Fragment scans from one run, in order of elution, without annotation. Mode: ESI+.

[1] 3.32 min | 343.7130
very strong (>50%) at m/z 70.073 169.116 214.139.
strong (20-50%) at m/z 110.080 112.094 127.094 155.090 156.085 164.089 186.143 197.112 225.107 229.163.
medium (5-20%) at m/z 116.079 120.089 157.116 217.142 253.102.

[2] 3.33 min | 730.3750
very strong (>50%) at m/z 244.174 730.376.
medium (5-20%) at m/z 70.073 147.121 217.142 226.164 245.177 340.142 488.299.
weak (<5%) at m/z 129.110 218.145 243.088 245.137 341.145 391.245 459.218 487.213 489.302.

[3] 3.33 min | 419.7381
very strong (>50%) at m/z 155.089 217.142 230.122.
strong (20-50%) at m/z 70.073 183.157 213.095 240.179 245.137 252.143 337.233 399.214.
medium (5-20%) at m/z 120.088 127.094 133.068 218.146 231.126 302.159 365.228.

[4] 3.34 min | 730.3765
very strong (>50%) at m/z 244.175 730.377.
strong (20-50%) at m/z 217.142 340.143.
medium (5-20%) at m/z 70.073 129.110 147.121 226.164 245.138 245.178 391.245 459.219 488.300.
weak (<5%) at m/z 218.145 243.089 341.146 487.214 489.303.

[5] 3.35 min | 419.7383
very strong (>50%) at m/z 70.074 155.090 183.158 217.142 230.123.
strong (20-50%) at m/z 213.096 245.138 252.144 337.234 399.214.
medium (5-20%) at m/z 120.088 127.094 133.069 218.146 231.126 240.180 302.161 365.229.

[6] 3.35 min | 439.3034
very strong (>50%) at m/z 183.158 211.153.
strong (20-50%) at m/z 116.078 229.164.
medium (5-20%) at m/z 70.073 86.104 184.161 185.172 212.156 230.167 324.240 326.219 439.304.
weak (<5%) at m/z 98.068 126.062 213.168 325.243 327.222.

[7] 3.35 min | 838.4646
very strong (>50%) at m/z 365.229 594.339 838.466.
strong (20-50%) at m/z 230.123 337.234 595.342 609.354.
medium (5-20%) at m/z 155.090 183.158 217.142 245.137 252.143 338.237 366.232 577.312 581.359 610.358 741.410.

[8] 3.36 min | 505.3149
very strong (>50%) at m/z 229.164.
strong (20-50%) at m/z 136.084.
medium (5-20%) at m/z 70.074 86.104 183.158 230.167 249.169.
weak (<5%) at m/z 137.087 250.173.

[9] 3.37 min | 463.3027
very strong (>50%) at m/z 226.128.
strong (20-50%) at m/z 86.104 129.110 198.133 339.214.
medium (5-20%) at m/z 70.073 84.053 84.089 102.063 115.095 118.094 183.158 197.137 227.130 228.179 231.180 340.217 453.296.

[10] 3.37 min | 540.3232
very strong (>50%) at m/z 200.148 215.148.
strong (20-50%) at m/z 155.127.
medium (5-20%) at m/z 70.074 86.105 141.110 183.121 183.158 195.122 201.151 211.153 216.152 228.144 308.207 391.246 409.257 426.284 537.318.

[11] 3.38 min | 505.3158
very strong (>50%) at m/z 229.164.
strong (20-50%) at m/z 136.084.
medium (5-20%) at m/z 70.074 86.105 183.158 230.167 249.169.
weak (<5%) at m/z 110.079 137.087 201.133 212.112 250.172.

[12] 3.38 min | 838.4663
very strong (>50%) at m/z 337.234 365.230 594.340 838.466.
strong (20-50%) at m/z 230.123 595.342 609.355.
medium (5-20%) at m/z 155.090 183.158 245.138 252.144 338.238 366.233 428.226 577.314 581.361 610.359 741.414.

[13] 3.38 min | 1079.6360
very strong (>50%) at m/z 852.504 1079.636.
strong (20-50%) at m/z 638.367 853.507 865.500.
medium (5-20%) at m/z 228.143 308.207 325.197 409.257 537.318 620.357 636.388 639.370 764.449 854.510 866.501.
weak (<5%) at m/z 200.149 834.495.

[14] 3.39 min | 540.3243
very strong (>50%) at m/z 200.149 215.149.
strong (20-50%) at m/z 155.127.
medium (5-20%) at m/z 70.074 86.105 141.111 183.122 183.158 195.123 201.150 211.154 216.151 228.144 308.207 312.203 391.246 409.257 537.319.

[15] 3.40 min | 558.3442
very strong (>50%) at m/z 263.149 360.204.
strong (20-50%) at m/z 361.207.
medium (5-20%) at m/z 70.074 171.158 195.122 199.153 264.152.
weak (<5%) at m/z 126.063 167.127 229.164 362.208.

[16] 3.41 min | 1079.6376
very strong (>50%) at m/z 852.506 1079.638.
strong (20-50%) at m/z 638.369 853.509 865.500.
medium (5-20%) at m/z 215.148 228.144 308.208 325.199 409.257 427.268 537.319 620.357 636.389 639.372 764.451 854.510 866.499.

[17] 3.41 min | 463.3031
very strong (>50%) at m/z 70.074 86.105 110.079 129.111 226.128.
strong (20-50%) at m/z 84.090 102.062 115.095 116.079 120.089 183.156 198.133 217.142 223.165 226.165 227.114 229.165 339.216.

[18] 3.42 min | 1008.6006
very strong (>50%) at m/z 680.418 779.489 1008.602.
strong (20-50%) at m/z 567.331 681.421 780.492.
medium (5-20%) at m/z 226.129 230.124 325.199 339.215 438.285 468.260 568.334 581.347 652.422 682.423 751.493 781.496.

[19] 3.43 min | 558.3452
very strong (>50%) at m/z 263.150 360.205.
strong (20-50%) at m/z 361.208.
medium (5-20%) at m/z 70.074 171.159 195.123 264.153.
weak (<5%) at m/z 126.064 199.154 229.165 362.211.

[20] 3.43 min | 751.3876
very strong (>50%) at m/z 263.150 489.250 751.389.
strong (20-50%) at m/z 233.139 261.134 326.183 360.205 490.253.
medium (5-20%) at m/z 136.084 166.096 169.143 197.138 209.102 264.153 374.184 392.196 461.255 588.321.

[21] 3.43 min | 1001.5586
very strong (>50%) at m/z 581.383 730.399 1001.559.
strong (20-50%) at m/z 292.141 421.186 582.386 617.312 680.418 731.402 779.490 787.422.
medium (5-20%) at m/z 169.143 197.139 215.149 310.224 567.331 710.429 788.424.

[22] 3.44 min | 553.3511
very strong (>50%) at m/z 229.165 326.220.
strong (20-50%) at m/z 200.149 263.150 327.223 360.205.
medium (5-20%) at m/z 70.074 228.144 230.168.
weak (<5%) at m/z 86.105 110.080 126.063 155.126 183.122 195.123 201.134 201.150 325.201.

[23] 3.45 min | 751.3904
very strong (>50%) at m/z 261.135 263.151 326.184 489.252 751.391.
strong (20-50%) at m/z 166.096 197.139 233.139 360.206 490.255.
medium (5-20%) at m/z 136.085 169.143 209.103 264.154 374.185 392.196 461.256 588.322.

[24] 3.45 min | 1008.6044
very strong (>50%) at m/z 680.420 779.492 1008.605.
strong (20-50%) at m/z 567.333 681.423 780.495.
medium (5-20%) at m/z 226.129 230.124 325.200 339.216 438.287 468.263 568.335 581.349 652.424 682.427 751.495 781.497.

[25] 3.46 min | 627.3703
very strong (>50%) at m/z 229.166 383.244.
strong (20-50%) at m/z 155.091 217.144 286.188 384.246 627.371.
medium (5-20%) at m/z 70.074 127.095 230.169 245.139 287.191 337.237 527.819 530.315.
weak (<5%) at m/z 252.146 270.157 399.218.

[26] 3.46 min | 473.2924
very strong (>50%) at m/z 229.166.
strong (20-50%) at m/z 217.144.
medium (5-20%) at m/z 70.074 120.090 183.159 218.147 230.168 245.140 376.238.
weak (<5%) at m/z 132.111.

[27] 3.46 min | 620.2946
very strong (>50%) at m/z 217.144 245.140.
strong (20-50%) at m/z 233.106 261.102 263.151 360.206 540.025.
medium (5-20%) at m/z 70.074 116.079 183.159 185.102 211.155 218.147 244.141 246.142 341.194 478.006 558.036.

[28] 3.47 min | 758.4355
very strong (>50%) at m/z 344.197.
strong (20-50%) at m/z 227.114 588.325.
medium (5-20%) at m/z 199.119 217.145 229.129 245.140 268.178 345.199 491.269 589.328 758.436.
weak (<5%) at m/z 70.074 247.141 387.255 415.251 471.242 659.364.

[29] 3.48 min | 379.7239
very strong (>50%) at m/z 70.075 217.145.
strong (20-50%) at m/z 72.090 118.096 120.090 143.128 171.123 199.119 227.115 229.130 245.141.
medium (5-20%) at m/z 102.064 141.112 169.107 183.124 218.148 268.178 344.197.

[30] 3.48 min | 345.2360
very strong (>50%) at m/z 110.080 223.167.
strong (20-50%) at m/z 70.074 178.145 251.163.
medium (5-20%) at m/z 86.105 111.083 138.076 166.071 183.160 206.140 224.170 229.167 252.166 330.207.
weak (<5%) at m/z 116.080 179.148 234.136.

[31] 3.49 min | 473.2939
very strong (>50%) at m/z 229.166.
strong (20-50%) at m/z 70.075 217.145.
medium (5-20%) at m/z 120.090 183.159 218.148 230.170 245.141 376.239.
weak (<5%) at m/z 86.106 211.155.

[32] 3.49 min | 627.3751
very strong (>50%) at m/z 229.166 383.245.
strong (20-50%) at m/z 155.092 217.145 286.190 384.248 627.373.
medium (5-20%) at m/z 70.074 127.096 230.170 245.141 287.193 337.238 527.821 528.323 530.318.
weak (<5%) at m/z 252.147 399.219.

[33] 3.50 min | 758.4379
very strong (>50%) at m/z 344.198.
strong (20-50%) at m/z 227.115 588.327.
medium (5-20%) at m/z 70.075 199.119 217.146 229.130 245.141 268.179 345.200 491.271 589.329 758.438.
weak (<5%) at m/z 247.142 387.256 415.252 471.244 659.366.

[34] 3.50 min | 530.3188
very strong (>50%) at m/z 229.167.
strong (20-50%) at m/z 127.096 155.092.
medium (5-20%) at m/z 70.075 120.090 230.170 284.153 302.165.
weak (<5%) at m/z 128.100 156.095 183.160 217.146 245.141 274.169 376.240 399.221 530.319.

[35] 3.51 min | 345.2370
very strong (>50%) at m/z 110.081 223.168 251.164.
strong (20-50%) at m/z 70.074 178.145.
medium (5-20%) at m/z 86.106 111.084 116.080 138.076 166.072 183.161 206.140 224.170 229.167 234.137 252.166 330.210.
weak (<5%) at m/z 179.148.

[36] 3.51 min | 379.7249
very strong (>50%) at m/z 217.146.
strong (20-50%) at m/z 70.075 72.090 120.091 143.128 171.123 199.119 227.115 245.141 268.179.
medium (5-20%) at m/z 84.053 118.096 141.112 169.108 183.124 218.150 229.130 344.199.

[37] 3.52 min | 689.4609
very strong (>50%) at m/z 229.167.
strong (20-50%) at m/z 223.168 251.163 439.310 689.462.
medium (5-20%) at m/z 110.081 183.161 211.156 230.170 252.166 440.313 461.306 462.310.
weak (<5%) at m/z 178.144 224.170 342.255 344.198 362.199.

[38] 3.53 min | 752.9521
very strong (>50%) at m/z 215.151 344.198.
strong (20-50%) at m/z 226.131 227.115 229.167 340.177 453.265 588.327 638.377 653.388.
medium (5-20%) at m/z 217.146 245.141 316.201 326.187 425.269 489.255 654.392 751.395.

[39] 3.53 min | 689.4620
very strong (>50%) at m/z 229.167.
strong (20-50%) at m/z 223.168 251.163 439.311 689.461.
medium (5-20%) at m/z 110.081 183.161 211.157 230.171 252.166 362.198 440.314 461.306.
weak (<5%) at m/z 70.075 178.145 224.171 249.111 462.311.

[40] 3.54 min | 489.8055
very strong (>50%) at m/z 173.140 226.131 229.167 326.223 340.178.
strong (20-50%) at m/z 70.074 86.106 453.266.
medium (5-20%) at m/z 115.095 198.135 227.133 230.171 243.122 312.181 327.226 341.181 425.271 437.235.

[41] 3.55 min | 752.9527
very strong (>50%) at m/z 215.151.
strong (20-50%) at m/z 226.131 340.178 344.198 453.265 638.377 653.388.
medium (5-20%) at m/z 216.154 229.168 263.153 316.202 425.270 489.255 537.326 588.327 635.378 654.391 751.397.

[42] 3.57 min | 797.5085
very strong (>50%) at m/z 230.127 797.509.
strong (20-50%) at m/z 226.131 325.203 438.290 467.270 468.268 567.338 680.426.
medium (5-20%) at m/z 197.141 229.167 339.219 354.183 439.279 566.341 568.343 581.354 698.438.

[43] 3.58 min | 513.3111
very strong (>50%) at m/z 245.129.
strong (20-50%) at m/z 120.091 171.161 217.147 342.199 455.287.
medium (5-20%) at m/z 70.075 126.065 195.126 199.157 227.116 246.133 343.203 358.231 427.291 456.290 472.314 486.294.

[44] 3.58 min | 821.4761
very strong (>50%) at m/z 215.152 437.224.
strong (20-50%) at m/z 169.145 272.176 338.152 385.264 409.228 438.228 550.313 581.393 607.336.
medium (5-20%) at m/z 155.093 197.141 216.156 367.253 410.232 551.316 608.340.

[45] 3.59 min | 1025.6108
very strong (>50%) at m/z 827.467 1025.613.
strong (20-50%) at m/z 583.350 781.496 828.470.
medium (5-20%) at m/z 342.199 455.287 584.353 653.432 782.499 829.473.
weak (<5%) at m/z 245.128 373.191 486.291 555.355 654.434 682.423 783.502.

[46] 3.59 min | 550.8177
very strong (>50%) at m/z 230.128.
strong (20-50%) at m/z 136.087 155.093 183.161 217.147 235.158 337.241 365.237.
medium (5-20%) at m/z 70.075 133.072 213.100 231.130 240.185 245.142 252.149 263.154 338.245 399.223.

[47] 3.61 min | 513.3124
very strong (>50%) at m/z 245.130.
strong (20-50%) at m/z 120.091 171.161 217.147 342.200 427.292 455.288.
medium (5-20%) at m/z 70.075 72.091 126.066 195.126 199.157 246.134 343.203 358.232 456.291 472.315 486.295.

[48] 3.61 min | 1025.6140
very strong (>50%) at m/z 827.468 1025.614.
strong (20-50%) at m/z 583.352 781.497 828.471.
medium (5-20%) at m/z 342.199 455.287 584.354 653.433 782.500 829.474.
weak (<5%) at m/z 245.129 373.191 486.292 555.356 654.435 682.424 783.504.

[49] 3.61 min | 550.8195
very strong (>50%) at m/z 230.128.
strong (20-50%) at m/z 136.087 155.093 183.162 217.147 235.159 337.242 365.237.
medium (5-20%) at m/z 70.075 133.072 213.101 231.131 240.186 245.143 252.149 263.154 338.246 399.224.

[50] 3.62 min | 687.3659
very strong (>50%) at m/z 229.169.
strong (20-50%) at m/z 212.117 217.096 534.246.
medium (5-20%) at m/z 70.075 167.093 185.105 189.100 230.172 288.136 309.163 343.216 440.273 516.235 535.249 647.335.
weak (<5%) at m/z 184.120 314.166.

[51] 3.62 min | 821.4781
very strong (>50%) at m/z 215.153 409.229 437.225.
strong (20-50%) at m/z 169.146 272.176 338.153 385.265 438.228 550.314 581.393 607.338.
medium (5-20%) at m/z 155.093 197.141 216.156 229.169 367.253 410.231 551.317.

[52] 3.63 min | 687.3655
very strong (>50%) at m/z 229.169.
strong (20-50%) at m/z 212.116 217.096 534.245.
medium (5-20%) at m/z 70.075 167.094 183.161 185.105 189.100 230.172 288.135 309.163 440.272 516.234 535.250 647.335.
weak (<5%) at m/z 184.121 343.216.

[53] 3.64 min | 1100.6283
very strong (>50%) at m/z 594.353 1100.629.
strong (20-50%) at m/z 365.237 595.356 838.484.
medium (5-20%) at m/z 230.128 337.242 360.211 366.241 440.273 596.358 609.369 839.487 871.513 872.515.
weak (<5%) at m/z 245.143 263.155 610.371.

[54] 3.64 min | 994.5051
very strong (>50%) at m/z 261.139 376.207 618.317.
strong (20-50%) at m/z 233.143 358.155 377.209 489.294 505.229 506.217 619.306 994.501.
medium (5-20%) at m/z 359.141 484.300 591.307 601.290 620.308 878.445 879.434.

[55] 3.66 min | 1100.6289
very strong (>50%) at m/z 594.353 1100.629.
strong (20-50%) at m/z 365.238 595.355 838.485.
medium (5-20%) at m/z 230.128 245.143 263.154 337.241 360.211 366.241 440.272 577.327 596.357 609.369 839.487 871.512 872.515.

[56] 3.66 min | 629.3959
very strong (>50%) at m/z 155.094 183.162 211.158 328.242.
strong (20-50%) at m/z 127.098 229.169 284.155.
medium (5-20%) at m/z 70.075 120.092 184.165 217.147 231.185 245.144 302.166 329.244 383.249 399.223 629.397.

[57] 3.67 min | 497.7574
very strong (>50%) at m/z 70.075 116.081 136.086 183.162 229.169 243.163.
strong (20-50%) at m/z 84.054 86.107 101.083 110.081 120.091 137.089 146.108 155.094 217.149 230.091 233.145 261.139.

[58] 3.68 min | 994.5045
very strong (>50%) at m/z 261.139 376.207 484.302.
strong (20-50%) at m/z 229.168 233.143 358.155 377.208 485.304 505.229 506.215 618.317 619.305 728.433 990.572 991.575 994.508.
medium (5-20%) at m/z 359.141 365.237.

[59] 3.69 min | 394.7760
very strong (>50%) at m/z 166.073 237.150.
strong (20-50%) at m/z 70.075 110.081 197.144 209.155 220.122 229.170 261.149 350.238 376.218.
medium (5-20%) at m/z 86.108 167.074 183.163 217.148 233.154 238.151 279.160.

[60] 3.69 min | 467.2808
very strong (>50%) at m/z 110.082 116.082.
strong (20-50%) at m/z 70.076 183.162 251.167.
medium (5-20%) at m/z 86.106 120.090 129.115 155.099 178.146 211.154 212.117 223.169 229.168 245.092 245.143 380.214 461.310.

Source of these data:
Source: Staphylococcus aureus
MS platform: maXis
Preparation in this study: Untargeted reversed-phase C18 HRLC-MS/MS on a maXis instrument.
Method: RP-C18 untargeted LC-MS/MS, maXis
Medium: RPMI
Study: UCSD U01 iARM Set01 COM01 RPMI Metabolomics Untargeted RP-C18
